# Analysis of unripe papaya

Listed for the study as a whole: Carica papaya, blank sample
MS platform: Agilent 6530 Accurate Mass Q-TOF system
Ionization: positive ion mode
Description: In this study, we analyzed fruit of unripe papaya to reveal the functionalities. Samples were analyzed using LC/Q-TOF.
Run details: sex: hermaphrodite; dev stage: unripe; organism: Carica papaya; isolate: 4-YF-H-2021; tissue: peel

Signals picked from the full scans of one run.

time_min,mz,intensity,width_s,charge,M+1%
33.02,336.309,1.7e3,26,-,-
33.02,424.360,1.9e3,12,-,-
33.03,440.357,2.5e3,29,1,34
33.03,205.084,1.5e3,6,-,-
33.04,291.251,1.3e3,3,-,-
33.05,185.095,2.0e3,14,-,-
33.08,340.392,1.6e3,11,-,-
33.08,570.454,1.4e3,11,-,-
33.09,400.375,1.7e3,3,-,-
33.10,427.376,1.3e3,16,-,-
33.10,400.378,1.8e3,4,-,-
33.10,312.358,1.2e3,8,-,-
33.10,360.361,1.4e3,7,-,-
33.11,614.482,1.2e3,12,-,-
33.11,228.196,1.7e3,5,-,-
33.11,556.440,1.2e3,21,-,-
33.12,308.278,1.3e3,11,-,-
33.12,274.273,1.5e3,20,-,-
33.13,228.201,1.9e3,3,-,-
33.14,616.462,1.7e3,23,-,-
33.14,353.139,1.4e3,5,-,-
33.16,158.965,1.2e3,18,-,-
33.17,380.333,1.4e3,12,-,-
33.19,303.253,2.7e3,6,-,-
33.19,319.284,2.2e3,12,-,-
33.19,228.194,2.0e3,1,-,-
33.19,366.309,1.7e3,6,-,-
33.19,285.240,1.5e3,6,-,-
33.19,284.329,1.7e3,4,-,-
33.19,688.519,1.4e3,10,-,-
33.20,528.411,2.3e3,30,1,27
33.20,185.094,1.9e3,3,-,-
33.21,572.436,2.2e3,22,-,-
33.22,228.201,1.5e3,2,-,-
33.22,218.211,1.4e3,18,-,-
33.22,335.279,1.2e3,23,-,-
33.22,366.314,1.2e3,4,-,-
33.23,748.036,1.5e3,17,-,-
33.23,102.088,1.4e3,10,-,-
33.23,570.461,1.4e3,5,-,-
33.23,246.243,1.2e3,4,-,-
33.24,614.479,1.2e3,10,-,-
33.24,163.131,1.9e3,16,-,-
33.24,228.197,1.7e3,6,-,-
33.24,526.427,1.6e3,11,-,-
33.25,340.396,1.2e3,2,-,-
33.25,193.143,1.4e3,20,-,-
33.26,274.273,1.7e3,20,-,-
33.27,424.348,1.7e3,5,-,-
33.28,215.124,1.2e3,10,-,-
33.29,616.464,1.5e3,11,-,-
33.29,218.211,1.4e3,8,-,-
33.30,396.334,2.3e3,3,1,30
33.30,158.081,1.9e3,26,-,-
33.30,163.131,1.8e3,17,-,-
33.30,644.493,2.6e3,8,-,-
33.30,279.161,2.1e3,2,-,-
33.31,319.282,1.3e3,13,-,-
33.32,279.159,2.3e3,3,-,-
33.32,419.317,1.3e3,14,-,-
33.33,427.376,1.3e3,9,-,-
33.33,336.308,1.2e3,4,-,-
33.35,468.384,1.2e3,1,-,-
33.36,304.300,1.2e3,2,-,-
33.37,427.376,1.7e3,27,-,-
33.37,228.193,1.6e3,2,-,-
33.38,528.415,1.9e3,2,-,-
33.38,275.257,1.5e3,4,-,-
33.40,526.430,1.8e3,26,-,-
33.40,424.355,1.6e3,3,-,-
33.40,380.327,1.3e3,2,-,-
33.40,279.159,2.2e3,18,-,-
33.40,468.387,1.4e3,7,-,-
33.40,601.472,1.3e3,6,-,-
33.41,424.361,1.6e3,2,-,-
33.43,419.315,1.7e3,12,-,-
33.44,512.414,1.3e3,9,-,-
33.44,336.304,1.2e3,5,-,-
33.44,570.455,1.2e3,12,-,-
33.45,380.321,1.6e3,7,-,-
33.45,427.379,1.3e3,2,-,-
33.45,284.330,1.5e3,10,-,-
33.46,424.356,1.2e3,2,-,-
33.47,185.095,1.8e3,4,-,-
33.47,218.211,1.3e3,7,-,-
33.48,230.249,1.8e3,2,-,-
33.49,246.242,1.4e3,2,-,-
33.50,297.239,1.2e3,7,-,-
33.52,158.082,1.6e3,5,-,-
33.52,228.197,2.0e3,16,-,-
33.52,102.088,1.5e3,17,-,-
33.53,308.278,1.5e3,18,-,-
33.53,149.026,1.2e3,3,-,-
33.53,468.383,1.3e3,2,-,-
33.54,185.097,1.6e3,2,-,-
33.54,748.038,1.3e3,20,-,-
33.54,275.259,2.3e3,21,-,-
33.56,218.211,1.6e3,4,-,-
33.56,424.360,1.6e3,7,-,-
33.56,158.964,1.1e3,4,-,-
33.57,616.462,1.8e3,23,-,-
33.57,185.099,1.5e3,1,-,-
33.57,327.076,1.2e3,2,-,-
33.57,336.310,1.2e3,6,-,-
33.58,408.310,1.6e3,20,-,-
33.58,468.390,1.4e3,7,-,-
33.58,441.353,1.2e3,2,-,-
33.58,924.015,2.0e3,20,-,-
33.58,694.140,1.9e3,20,-,-
33.59,193.144,1.5e3,9,-,-
33.59,185.096,1.9e3,4,-,-
33.59,482.402,1.6e3,11,-,-
33.59,149.028,1.3e3,1,-,-
33.61,482.406,1.6e3,17,-,-
33.62,274.273,1.7e3,18,-,-
33.63,218.213,1.2e3,3,-,-
33.64,694.141,1.6e3,20,-,-
33.64,218.210,1.4e3,9,-,-
33.65,228.197,1.8e3,7,-,-
33.66,149.022,1.4e3,1,-,-
33.66,185.094,2.2e3,7,-,-
33.66,193.146,1.2e3,3,-,-
33.67,308.280,1.3e3,6,-,-
33.67,391.284,1.3e3,42,-,-
33.67,408.307,1.2e3,3,-,-
33.68,319.281,1.3e3,15,-,-
33.69,158.081,2.0e3,25,-,-
33.70,340.392,1.4e3,8,-,-
33.71,336.293,1.6e3,3,-,-
33.71,424.358,1.8e3,5,-,-
33.71,660.489,1.3e3,21,-,-
33.72,352.305,2.0e3,73,-,-
33.73,391.284,1.3e3,15,-,-
33.73,193.143,1.4e3,18,-,-
33.75,380.333,1.6e3,16,-,-
33.75,193.146,1.4e3,3,-,-
33.75,228.198,1.9e3,3,-,-
33.75,279.160,1.7e3,6,-,-
33.75,158.153,1.5e3,54,-,-
33.76,275.260,1.5e3,10,-,-
33.78,185.096,2.1e3,3,-,-
33.78,163.130,2.0e3,22,-,-
33.78,102.089,1.3e3,1,-,-
33.79,293.176,3.1e3,5,-,-
33.80,149.026,2.0e3,3,-,-
33.80,336.307,1.7e3,2,-,-
33.80,163.039,1.7e3,3,-,-
33.80,279.159,1.6e3,12,-,-
33.80,308.278,1.6e3,10,-,-
33.80,291.251,1.3e3,19,-,-
33.81,380.337,1.4e3,3,-,-
33.82,336.304,1.6e3,4,-,-
33.83,469.392,2.6e3,7,-,-
33.83,279.162,1.3e3,2,-,-
33.84,425.360,1.1e3,2,-,-
33.85,274.272,1.8e3,8,-,-
33.87,149.022,2.0e3,2,-,-
33.87,380.336,1.7e3,2,-,-
33.87,427.375,1.5e3,4,-,-
33.87,261.240,1.1e3,5,-,-
33.88,228.193,1.5e3,2,-,-
33.88,287.221,1.5e3,7,-,-
33.89,284.330,1.9e3,25,-,-
33.89,102.087,1.3e3,6,-,-
33.90,218.211,1.8e3,11,-,-
33.90,158.964,1.2e3,6,-,-
33.90,408.311,1.7e3,14,-,-
33.90,163.132,1.4e3,3,-,-
33.92,98.062,1.4e3,7,-,-
33.93,407.333,1.6e3,4,-,-
33.93,185.090,2.7e3,5,-,-
33.93,441.362,1.2e3,1,-,-
33.93,275.262,1.1e3,1,-,-
33.94,139.002,1.5e3,5,-,-
33.94,273.097,1.4e3,5,-,-
33.94,246.241,1.2e3,3,-,-
33.95,748.037,1.4e3,20,-,-
33.95,361.222,2.3e3,6,-,-
33.95,228.221,2.3e3,3,-,-
33.95,129.019,1.6e3,6,-,-
33.95,149.025,1.2e3,12,-,-
33.96,448.296,3.0e3,8,-,-
33.96,434.275,2.9e3,7,1,30
33.96,319.284,1.4e3,7,-,-
33.97,438.377,1.7e3,24,-,-
33.97,368.425,1.6e3,6,-,-
33.98,228.224,2.4e3,4,-,-
33.98,330.164,1.8e3,6,-,-
33.98,304.299,1.1e3,15,-,-
33.99,381.340,2.7e3,7,-,-
33.99,274.272,1.4e3,6,-,-
33.99,102.084,1.3e3,3,-,-
34.00,284.331,1.4e3,1,-,-
34.02,291.249,1.2e3,4,-,-
34.02,289.239,2.1e3,7,-,-
34.02,391.286,1.2e3,8,-,-
34.03,102.087,1.5e3,9,-,-
34.04,185.094,2.0e3,3,-,-
34.04,320.288,1.3e3,5,-,-
34.05,864.526,1.3e3,7,1,66
34.06,352.305,2.2e3,28,-,-
34.06,660.490,1.3e3,11,-,-
34.06,279.161,1.2e3,5,-,-
34.06,341.266,1.9e3,6,-,-
34.06,287.219,1.7e3,2,-,-
34.07,185.094,2.0e3,13,-,-
34.07,158.153,1.4e3,22,-,-
34.10,193.143,1.3e3,7,-,-
34.10,287.222,3.1e3,6,-,-
34.10,305.264,1.2e3,2,-,-
34.11,102.086,1.5e3,5,-,-
34.12,69.071,1.4e3,4,-,-
34.13,228.195,1.5e3,2,-,-
34.13,340.391,1.2e3,6,-,-
34.14,230.247,2.7e3,111,-,-
34.14,276.260,1.3e3,6,-,-
34.15,304.297,1.4e3,7,-,-
34.16,297.240,2.1e3,4,-,-
34.16,368.424,1.7e3,7,-,-
34.16,391.283,1.5e3,6,-,-
34.17,482.404,1.3e3,10,-,-
34.19,297.242,1.2e3,1,-,-
34.19,279.162,1.4e3,1,-,-
34.20,438.375,1.3e3,27,-,-
34.21,228.197,1.6e3,3,-,-
34.22,149.023,1.2e3,2,-,-
34.22,185.098,1.6e3,2,-,-
34.22,600.464,1.1e3,34,-,-
34.23,158.081,1.9e3,33,-,-
34.26,394.349,1.2e3,6,-,-
34.26,163.132,1.5e3,1,-,-
34.27,279.158,1.4e3,6,-,-
34.27,291.252,1.2e3,2,-,-
34.28,924.015,2.1e3,21,-,-
34.28,102.088,1.8e3,7,-,-
34.28,228.196,1.7e3,3,-,-
34.28,660.489,1.5e3,48,-,-
34.29,199.171,1.3e3,2,-,-
34.29,391.285,1.5e3,9,-,-
34.29,228.201,1.8e3,2,-,-
34.30,694.141,1.8e3,20,-,-
34.30,748.037,1.4e3,20,-,-
34.32,337.144,2.8e3,7,-,-
34.32,584.474,1.2e3,8,-,-
34.33,335.278,1.3e3,36,-,-
34.33,279.160,1.2e3,5,-,-
34.33,304.298,1.1e3,5,-,-
34.34,103.955,1.4e3,41,-,-
34.34,308.279,1.4e3,25,-,-
34.34,199.169,1.3e3,3,-,-
34.34,163.132,1.5e3,5,-,-
34.36,228.198,1.8e3,6,-,-
34.36,275.262,1.6e3,5,-,-
34.36,408.313,1.6e3,5,-,-
34.37,102.086,1.3e3,11,-,-
34.37,428.307,2.8e3,6,-,-
34.39,388.314,1.4e3,6,-,-
34.39,443.278,1.6e3,7,-,-
34.41,405.320,2.2e3,6,-,-
34.41,149.025,1.2e3,11,-,-
34.41,924.015,1.9e3,20,-,-
34.41,468.386,1.7e3,10,-,-
34.41,419.315,2.4e3,46,-,-
34.41,215.125,1.2e3,2,-,-
34.42,279.158,1.3e3,1,-,-
34.43,427.368,2.4e3,3,-,-
34.43,158.155,1.2e3,3,-,-
34.44,425.213,1.3e3,6,-,-
34.45,512.414,1.2e3,13,-,-
34.45,274.273,1.7e3,20,-,-
34.47,308.280,1.6e3,11,-,-
34.47,748.037,1.3e3,16,-,-
34.47,185.094,2.3e3,24,-,-
34.49,158.083,1.9e3,3,-,-
34.51,102.088,1.7e3,3,-,-
34.51,394.350,1.2e3,8,-,-
34.52,284.330,1.6e3,20,-,-
34.52,193.143,1.2e3,22,-,-
34.53,149.024,1.4e3,5,-,-
34.54,425.217,1.3e3,2,-,-
34.54,279.159,1.3e3,8,-,-
34.54,275.264,1.2e3,7,-,-
34.55,319.284,1.2e3,14,-,-
34.58,60.045,2.7e3,97,-,-
34.59,382.439,1.2e3,5,-,-
34.59,408.311,1.6e3,12,-,-
34.59,425.215,1.2e3,1,-,-
34.59,158.964,1.2e3,9,-,-
34.60,350.321,1.2e3,2,-,-
34.61,102.086,1.3e3,6,-,-
34.61,425.220,1.2e3,2,-,-
34.61,369.424,1.1e3,3,-,-
34.61,424.356,1.9e3,5,-,-
34.62,308.280,1.3e3,5,-,-
34.62,279.158,1.2e3,6,-,-
34.63,380.335,1.9e3,15,-,-
34.63,163.129,1.5e3,15,-,-
34.63,424.362,2.2e3,3,-,-
34.63,228.198,1.7e3,6,-,-
34.63,424.281,1.2e3,6,-,-
34.64,391.284,1.8e3,24,-,-
34.64,279.227,1.7e3,2,-,-
34.64,526.430,1.2e3,9,-,-
34.65,454.372,1.3e3,4,-,-
34.65,308.276,1.2e3,1,-,-
34.66,98.061,2.2e3,40,-,-
34.66,218.211,1.6e3,20,-,-
34.66,136.021,1.2e3,13,-,-
34.67,158.081,1.7e3,10,-,-
34.67,228.195,1.7e3,2,-,-
34.67,425.213,1.4e3,10,-,-
34.68,616.463,2.0e3,92,-,-
34.68,284.328,1.1e3,7,-,-
34.69,163.131,1.6e3,5,-,-
34.70,102.089,1.4e3,3,-,-
34.71,924.016,2.0e3,13,-,-
34.74,352.306,2.5e3,83,-,-
34.74,308.279,1.2e3,4,-,-
34.75,185.095,2.1e3,17,-,-
34.75,485.385,1.2e3,8,-,-
34.77,228.195,1.7e3,5,-,-
34.77,246.241,1.3e3,13,-,-
34.79,424.360,1.8e3,9,1,38
34.80,482.405,1.2e3,5,-,-
34.82,228.197,1.8e3,2,-,-
34.82,284.329,1.2e3,10,-,-
34.83,98.062,1.5e3,5,-,-
34.84,482.398,1.2e3,3,-,-
34.84,291.249,1.2e3,5,-,-
34.85,427.379,1.8e3,2,-,-
34.85,319.283,1.1e3,20,-,-
34.85,415.320,2.2e3,6,-,-
34.85,228.195,1.3e3,2,-,-
34.86,279.159,1.3e3,10,-,-
34.87,158.081,1.6e3,15,-,-
34.88,397.332,1.3e3,3,-,-
34.88,149.023,1.2e3,11,-,-
34.89,193.144,1.3e3,25,-,-
34.89,98.061,1.7e3,46,-,-
34.89,660.496,1.5e3,3,-,-
34.90,438.377,1.3e3,14,-,-
34.90,228.199,2.1e3,5,-,-
34.90,424.361,1.9e3,6,-,-
34.90,308.276,1.2e3,2,-,-
34.91,304.299,1.3e3,5,-,-
34.91,420.323,1.4e3,10,-,-
34.91,343.210,1.2e3,4,-,-
34.93,427.376,1.9e3,18,-,-
34.94,660.491,1.4e3,13,-,-
34.94,304.297,1.2e3,6,-,-
34.95,228.196,1.8e3,5,-,-
34.95,102.087,1.6e3,2,-,-
34.96,185.093,1.7e3,2,-,-
34.96,924.012,1.8e3,5,-,-
34.96,335.278,1.2e3,7,-,-
34.97,424.358,1.6e3,2,-,-
34.97,380.335,1.6e3,11,-,-
34.98,158.081,1.9e3,43,-,-
34.98,572.436,2.4e3,165,-,-
34.99,115.084,1.2e3,9,-,-
34.99,496.418,1.2e3,27,-,-
35.00,312.359,1.6e3,3,-,-
35.00,408.312,1.6e3,7,-,-
35.00,694.140,1.9e3,20,-,-
35.01,228.196,1.4e3,1,-,-
35.01,246.239,1.1e3,2,-,-
35.02,424.357,1.8e3,7,-,-
35.02,441.356,1.3e3,4,-,-
35.03,748.038,1.7e3,20,-,-
35.03,394.351,1.4e3,13,-,-
35.03,274.274,1.8e3,20,-,-
35.03,218.210,1.8e3,20,-,-
35.03,308.278,1.4e3,9,-,-
35.03,163.131,1.3e3,20,-,-
35.03,284.330,1.3e3,5,-,-
35.05,291.252,1.2e3,9,-,-
35.05,185.094,1.8e3,5,-,-
35.05,312.360,1.3e3,7,-,-
35.05,193.147,1.3e3,1,-,-
35.06,228.200,1.4e3,4,-,-
35.07,274.272,1.9e3,3,-,-
35.07,468.387,1.7e3,50,-,-
35.08,350.326,1.5e3,4,-,-
35.08,336.307,1.4e3,5,-,-
35.09,193.143,1.6e3,7,-,-
35.10,748.038,1.5e3,10,-,-
35.10,102.083,1.1e3,2,-,-
35.10,279.160,1.2e3,3,-,-
35.11,512.413,1.4e3,25,-,-
35.11,158.153,1.3e3,9,-,-
35.12,424.361,1.6e3,3,-,-
35.13,660.490,1.3e3,8,-,-
35.13,335.282,1.3e3,2,-,-
35.14,528.410,2.7e3,242,-,-
35.15,694.141,1.8e3,13,-,-
35.15,424.356,1.7e3,2,-,-
35.16,312.361,1.4e3,12,-,-
35.17,163.130,1.5e3,22,-,-
35.17,336.308,1.5e3,5,-,-
35.18,228.196,1.7e3,12,-,-
